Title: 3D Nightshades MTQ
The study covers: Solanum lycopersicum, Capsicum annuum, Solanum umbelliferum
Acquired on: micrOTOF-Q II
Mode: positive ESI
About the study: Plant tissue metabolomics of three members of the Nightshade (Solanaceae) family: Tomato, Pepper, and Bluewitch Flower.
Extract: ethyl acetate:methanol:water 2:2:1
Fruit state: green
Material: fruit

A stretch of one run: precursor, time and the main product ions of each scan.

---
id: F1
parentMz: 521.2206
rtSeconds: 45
Mz: [118.064, 144.078, 146.060, 147.062, 159.089, 170.060, 188.071, 189.072, 205.100, 339.104]
int: [23, 50, 316, 36, 80, 32, 999, 147, 51, 35]

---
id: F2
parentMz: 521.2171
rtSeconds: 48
Mz: [144.080, 146.059, 147.063, 159.091, 170.057, 188.071, 189.072, 205.096]
int: [40, 271, 35, 38, 24, 999, 113, 57]

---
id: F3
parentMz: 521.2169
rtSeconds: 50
Mz: [122.036, 144.077, 146.059, 147.066, 159.093, 188.070, 189.071, 205.097, 273.089, 287.108]
int: [23, 65, 259, 21, 57, 999, 121, 58, 83, 20]

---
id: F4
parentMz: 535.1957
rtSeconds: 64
Mz: [118.064, 144.080, 146.060, 147.060, 159.091, 170.059, 188.070, 189.071, 205.094, 251.136]
int: [25, 67, 280, 54, 45, 21, 999, 109, 66, 24]

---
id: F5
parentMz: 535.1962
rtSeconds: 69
Mz: [118.064, 144.080, 146.060, 147.064, 159.093, 170.062, 188.071, 189.074, 205.095]
int: [29, 80, 287, 35, 34, 26, 999, 119, 65]

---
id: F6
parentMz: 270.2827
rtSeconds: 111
Mz: [91.048, 112.110, 117.035, 120.081, 121.085, 123.038, 270.281]
int: [66, 74, 100, 46, 40, 46, 999]

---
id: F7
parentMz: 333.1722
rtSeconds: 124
Mz: [118.055, 130.063, 140.075, 146.057, 203.074, 245.092, 255.098, 257.105, 259.120, 260.117, 284.111, 291.145, 292.138, 302.123]
int: [113, 170, 99, 101, 97, 456, 91, 95, 709, 116, 201, 999, 184, 336]

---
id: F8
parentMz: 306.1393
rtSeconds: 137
Mz: [105.000, 122.026, 129.071, 139.111, 143.105, 157.067, 158.075, 159.036, 181.060, 183.966, 185.140, 217.089]
int: [36, 95, 34, 59, 139, 999, 134, 44, 65, 128, 43, 41]

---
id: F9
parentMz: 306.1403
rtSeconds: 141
Mz: [91.054, 99.080, 109.099, 122.031, 125.111, 137.088, 139.110, 143.106, 144.115, 157.067, 158.074, 159.064, 167.100, 217.085]
int: [67, 57, 41, 72, 57, 63, 44, 127, 84, 999, 136, 47, 53, 76]

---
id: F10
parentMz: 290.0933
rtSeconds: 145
Mz: [93.065, 97.011, 105.066, 111.026, 113.037, 119.086, 139.020, 166.121, 167.126, 183.084, 184.095, 185.078, 228.104, 288.120]
int: [150, 280, 243, 181, 154, 172, 375, 271, 179, 999, 247, 322, 198, 185]

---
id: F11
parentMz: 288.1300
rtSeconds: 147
Mz: [97.010, 98.096, 111.028, 113.036, 117.068, 119.083, 123.025, 139.020, 151.054, 166.123, 181.064, 183.084, 184.089, 288.126]
int: [181, 105, 168, 109, 141, 303, 150, 150, 237, 329, 112, 999, 112, 126]

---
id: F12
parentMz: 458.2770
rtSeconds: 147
Mz: [120.079, 144.098, 245.198, 251.108, 270.129, 288.143, 289.152, 304.139, 306.157, 307.157, 381.131, 440.259, 456.231, 458.271]
int: [92, 222, 39, 42, 55, 637, 138, 41, 89, 102, 72, 100, 42, 999]
